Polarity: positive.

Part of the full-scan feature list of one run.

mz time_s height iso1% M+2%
464.409 161 5.1e3 - -
663.681 161 4.8e3 - -
464.242 161 4.1e3 125 -
550.941 161 3.9e3 - -
215.125 162 7.3e3 - -
672.846 162 5.0e3 67 -
218.974 162 4.1e3 - -
759.170 162 2.6e4 - -
777.882 162 2.3e4 50 -
948.467 162 1.6e4 - -
777.633 162 1.6e4 122 -
759.372 162 1.4e4 - -
373.843 162 1.1e4 57 -
948.959 162 8.0e3 - -
560.266 162 7.3e3 - -
328.223 162 5.8e3 - -
766.757 162 5.7e3 - -
419.466 162 5.1e3 - -
552.267 162 5.0e3 - -
351.046 162 4.9e3 - -
330.204 162 4.7e3 - -
419.716 162 4.2e3 - -
948.209 162 1.4e4 91 -
758.572 162 1.3e4 64 -
147.091 162 1.3e4 - -
766.360 162 7.6e3 - -
506.625 162 7.0e3 78 -
947.955 162 6.1e3 - -
413.240 162 5.7e3 - -
558.949 162 4.9e3 88 -
413.488 162 4.1e3 - -
957.943 162 3.9e3 - -
766.958 162 3.9e3 - -
318.201 163 3.8e3 - -
486.583 163 1.3e4 - -
583.699 163 1.3e4 - -
478.572 163 9.5e3 75 -
346.196 163 9.1e3 - -
583.498 163 7.8e3 - -
584.096 163 5.3e3 - -
402.742 163 5.0e3 - -
257.975 163 4.7e3 - -
511.506 163 2.6e4 71 -
573.304 163 2.5e4 22 -
698.375 163 1.8e4 69 -
465.922 163 1.8e4 77 -
583.899 163 9.6e3 - -
512.259 163 8.0e3 - -
521.244 163 7.8e3 - -
632.831 163 7.1e3 28 -
357.190 163 6.9e3 57 -
535.284 163 6.1e3 - -
729.380 163 5.1e3 56 -
640.828 163 5.0e3 - -
526.770 163 4.8e3 - -
633.325 163 4.8e3 42 -
521.494 163 4.1e3 - -
681.672 164 1.5e4 106 -
578.805 164 1.1e4 63 -
320.725 164 9.8e3 34 -
403.207 164 6.6e3 - -
517.306 164 6.0e3 - -
735.964 164 5.4e3 - -
257.979 164 5.2e3 - -
231.907 164 4.6e3 - -
549.287 164 4.6e3 - -
622.797 164 2.1e4 - -
428.186 164 7.0e3 56 -
491.929 164 6.7e3 - -
736.167 164 6.2e3 - -
353.877 164 5.8e3 - -
470.330 164 5.4e3 - -
407.523 164 5.0e3 - -
623.808 164 5.0e3 - -
736.359 164 4.3e3 - -
591.807 164 1.2e4 - -
332.215 164 4.9e3 - -
615.972 164 4.7e3 - -
395.877 164 3.8e3 - -
530.807 164 3.8e3 60 -
447.565 165 1.7e4 71 -
620.320 165 1.6e4 56 -
478.242 165 1.0e4 63 -
426.532 165 1.0e4 70 -
414.551 165 8.5e3 - -
670.843 165 6.3e3 66 -
304.793 165 5.6e3 - -
637.320 165 5.3e3 - -
460.213 165 5.1e3 50 -
557.264 165 4.5e3 - -
637.642 165 4.3e3 70 -
638.250 165 3.8e3 - -
320.155 165 3.7e3 - -
538.785 165 2.6e4 - -
538.529 165 2.1e4 81 -
456.684 165 1.9e4 41 -
874.410 165 1.3e4 38 -
539.279 165 8.9e3 - -
400.586 165 6.0e3 - -
506.268 165 4.9e3 62 -
718.374 165 4.8e3 - -
506.525 165 4.4e3 - -
475.657 165 3.7e3 - -
432.278 165 2.5e4 - -
437.235 165 2.4e4 - -
599.387 165 2.3e4 36 -
300.199 165 1.1e4 - -
415.254 165 8.5e3 - -
431.026 165 7.5e3 - -
548.289 165 7.3e3 60 -
401.251 165 5.6e3 - -
366.200 165 5.6e3 - -
431.426 165 5.5e3 - -
360.210 165 5.4e3 34 -
176.554 165 4.4e3 - -
384.874 166 1.4e4 47 -
378.164 166 5.5e3 - -
400.995 166 4.5e3 - -
397.521 166 4.3e3 - -
418.891 166 3.8e3 - -
525.868 166 2.5e4 - -
526.066 166 2.0e4 - -
525.663 166 1.9e4 - -
657.077 166 1.7e4 - -
526.270 166 1.4e4 - -
657.329 166 1.3e4 - -
688.770 166 9.4e3 63 -
343.129 166 8.9e3 - -
576.808 166 7.7e3 57 -
536.801 166 6.6e3 - -
657.578 166 6.5e3 - -
526.470 166 5.8e3 - -
711.354 166 5.3e3 - -
657.832 166 4.1e3 - -
456.484 166 1.1e4 - -
507.938 166 6.1e3 - -
419.468 166 5.8e3 - -
558.948 166 5.1e3 - -
419.715 166 4.8e3 - -
381.204 166 4.7e3 - -
712.360 166 4.6e3 - -
607.977 166 4.2e3 101 -
381.456 166 4.0e3 - -
583.311 167 1.7e4 86 -
356.685 167 1.7e4 33 -
416.199 167 1.2e4 41 -
437.988 167 1.1e4 - -
793.439 167 9.5e3 - -
277.802 167 9.0e3 - -
438.236 167 6.5e3 - -
680.360 167 5.6e3 - -
492.648 167 5.1e3 - -
375.660 167 4.5e3 - -
528.285 167 4.2e3 125 -
248.223 167 9.9e3 - -
443.424 167 3.9e3 - -
663.882 167 1.9e4 74 -
455.574 167 8.4e3 - -
359.233 167 5.4e3 - -
437.253 167 5.2e3 - -
461.897 167 3.9e3 - -
882.565 167 3.8e3 52 -
328.223 167 7.2e3 - -
481.747 167 7.2e3 - -
420.762 167 6.6e3 38 -
273.951 167 5.2e3 - -
245.135 167 4.8e3 - -
441.785 167 4.1e3 - -
609.297 168 5.7e3 - -
481.997 168 4.1e3 - -
462.254 168 2.8e4 19 -
447.600 168 1.0e4 65 -
670.891 168 4.7e3 91 -
257.975 168 4.5e3 - -
448.261 168 4.2e3 - -
472.775 168 1.3e4 52 -
458.248 168 5.3e3 50 -
530.753 168 3.8e3 - -
529.296 169 4.9e3 - -
711.306 169 4.8e3 75 -
338.882 169 4.4e3 - -
126.991 169 4.3e3 - -
578.303 169 2.2e4 90 -
433.981 169 1.0e4 51 -
429.476 169 5.3e3 72 -
443.469 169 3.8e3 - -
443.720 169 3.8e3 - -
434.235 169 1.1e4 - -
521.782 169 7.5e3 - -
231.904 169 5.1e3 - -
429.730 169 5.0e3 - -
446.731 169 4.3e3 - -
469.255 169 4.2e3 71 -
513.301 170 7.3e3 - -
424.161 170 6.6e3 46 -
513.050 170 5.3e3 61 -
358.733 170 4.5e3 - -
643.832 170 4.0e3 86 -
476.305 170 2.1e4 - -
682.360 170 9.9e3 72 -
809.360 170 4.9e3 - -
747.910 170 2.0e4 78 -
481.260 170 1.5e4 - -
511.593 170 1.2e4 97 -
383.948 170 6.8e3 53 -
596.314 170 5.3e3 - -
506.233 171 6.4e3 34 -
438.753 171 4.1e3 - -
601.986 171 3.9e3 - -
461.198 171 1.6e4 19 -
645.316 171 1.6e4 55 -
307.481 171 9.4e3 - -
443.196 171 7.6e3 - -
451.990 171 4.4e3 - -
257.975 171 4.1e3 - -
454.247 171 1.1e4 71 -
429.268 171 7.5e3 - -
379.536 171 5.3e3 66 -
572.020 171 5.0e3 83 -
431.999 171 4.3e3 - -
568.801 171 4.0e3 - -
590.302 172 5.9e3 56 -
429.763 172 3.9e3 - -
581.300 172 3.9e3 46 -
538.279 172 8.0e3 - -
425.439 172 7.3e3 44 -
566.911 172 6.9e3 - -
519.301 172 6.8e3 - -
830.892 172 6.6e3 92 -
425.687 172 5.9e3 - -
594.612 172 5.8e3 - -
430.569 172 5.7e3 - -
434.194 172 5.1e3 - -
580.791 172 4.8e3 - -
526.306 172 4.5e3 53 -
430.898 172 4.3e3 - -
847.896 172 3.9e3 - -
625.661 172 1.3e4 106 -
578.254 172 5.3e3 - -
517.507 172 5.3e3 - -
439.152 172 4.1e3 - -
500.190 172 4.1e3 - -
501.605 172 1.5e4 74 -
804.364 172 1.0e4 88 -
322.556 172 9.2e3 - -
758.897 172 8.9e3 80 -
549.562 172 7.6e3 - -
398.949 172 7.0e3 44 -
823.333 172 4.7e3 92 -
751.901 172 4.5e3 - -
519.629 172 4.3e3 - -
595.293 172 4.1e3 - -
815.351 172 4.0e3 99 -
539.781 172 3.9e3 - -
552.790 172 3.8e3 - -
403.187 173 1.7e4 - -
322.351 173 9.4e3 - -
412.175 173 7.2e3 49 -
531.254 173 6.8e3 105 -
403.441 173 6.4e3 - -
796.388 173 6.1e3 62 -
470.256 173 6.0e3 - -
412.424 173 6.0e3 - -
398.698 173 5.7e3 - -
442.556 173 5.5e3 78 -
322.756 173 5.4e3 - -
565.783 173 5.1e3 - -
570.798 173 5.1e3 - -
478.992 173 4.7e3 61 -
663.328 173 4.7e3 - -
558.307 173 4.4e3 - -
570.549 173 4.2e3 67 -
535.813 173 4.8e3 56 -
577.552 173 1.3e4 - -
577.302 173 1.2e4 110 -
523.271 173 6.4e3 60 -
509.000 173 5.4e3 - -
502.264 174 8.0e3 87 -
502.513 174 7.2e3 - -
588.951 174 4.3e3 126 -
461.750 174 3.8e3 - -
462.742 174 2.5e4 45 -
525.281 174 8.7e3 - -
321.480 174 7.9e3 55 -
681.379 174 6.3e3 77 -
407.709 174 6.0e3 - -
581.307 174 5.4e3 - -
481.718 174 5.2e3 - -
581.061 174 4.5e3 94 -
513.599 174 3.9e3 70 -
542.939 174 3.8e3 100 -
520.332 174 1.2e4 - -
407.461 174 6.7e3 50 -
257.979 175 4.5e3 - -
572.814 175 2.8e4 56 -
394.857 175 1.3e4 54 -
583.798 175 1.1e4 58 -
591.786 175 1.1e4 62 -
471.259 176 1.6e4 - -
471.009 176 1.2e4 57 -
394.863 176 1.1e4 - -
255.942 176 1.1e4 - -
331.648 176 6.8e3 35 -
627.670 176 6.5e3 93 -
483.765 176 5.6e3 66 -
477.918 176 3.9e3 86 -
565.330 176 3.8e3 - -
471.761 176 3.8e3 - -
564.316 176 1.7e4 80 -
562.623 176 5.9e3 52 -
675.009 176 5.4e3 120 -
421.968 176 5.3e3 52 -
167.548 176 5.1e3 - -
389.201 176 5.0e3 - -
506.759 176 1.2e4 33 -
506.508 176 1.1e4 68 -
626.145 176 7.0e3 - -
532.621 176 6.5e3 77 -
626.345 176 6.0e3 - -
591.283 176 5.0e3 - -
782.680 176 4.7e3 - -
625.948 176 4.5e3 - -
605.355 176 4.1e3 - -
474.289 177 1.4e4 - -
465.237 177 8.8e3 68 -
697.354 177 4.0e3 60 -
626.551 177 3.8e3 - -
554.066 177 2.1e4 - -
460.861 177 1.1e4 - -
443.255 177 8.3e3 - -
346.146 177 7.1e3 - -
554.567 177 6.8e3 - -
434.218 177 5.7e3 - -
400.237 177 4.8e3 68 -
626.800 177 4.1e3 86 -
598.776 177 4.0e3 - -
671.812 177 1.8e4 78 -
553.815 177 1.6e4 82 -
443.453 177 1.0e4 - -
738.081 177 9.3e3 102 -
279.092 177 8.2e3 - -
412.875 177 7.9e3 - -
345.897 177 7.4e3 - -
571.332 177 6.3e3 51 -
394.228 177 3.8e3 - -
619.315 177 3.8e3 - -
497.787 178 4.4e3 68 -
544.517 178 2.4e4 - -
725.351 178 1.2e4 131 -
606.847 178 8.1e3 64 -
545.020 178 7.5e3 - -
576.283 178 3.8e3 - -
544.265 178 2.1e4 80 -
564.357 178 9.3e3 - -
569.312 178 7.7e3 - -
603.354 178 6.2e3 - -
568.981 178 3.8e3 - -
522.205 179 2.0e4 - -
503.233 179 1.2e4 50 -
348.474 179 1.1e4 - -
381.847 179 7.2e3 57 -
514.219 179 7.2e3 56 -
734.347 179 4.3e3 - -
361.124 179 4.1e3 - -
374.228 179 1.7e4 19 -
360.212 179 7.3e3 - -
356.216 179 4.7e3 - -
541.176 179 4.2e3 - -
611.971 179 2.3e4 113 -
666.545 179 2.0e4 - -
666.742 179 1.3e4 - -
612.638 179 1.2e4 - -
459.980 179 1.2e4 - -
555.459 179 1.1e4 58 -
555.627 179 9.4e3 - -
405.523 179 8.9e3 65 -
468.969 179 7.8e3 - -
441.294 179 6.2e3 52 -
555.290 179 4.7e3 - -
624.950 179 4.3e3 - -
437.253 180 1.5e4 28 -
666.148 180 9.6e3 - -
436.912 180 8.6e3 - -
851.939 180 7.4e3 113 -
468.718 180 7.0e3 61 -
183.184 180 4.8e3 - -
257.979 180 4.8e3 - -
832.933 180 4.8e3 - -
332.218 180 4.3e3 - -
201.122 180 3.8e3 - -
612.971 180 3.8e3 - -
832.683 180 3.7e3 - -
436.753 180 8.5e3 47 -
654.867 180 8.1e3 65 -
265.223 180 5.0e3 - -
783.360 180 9.6e3 - -
702.696 180 7.6e3 99 -
539.956 181 6.5e3 - -
199.188 181 4.5e3 - -
198.941 181 1.9e4 - -
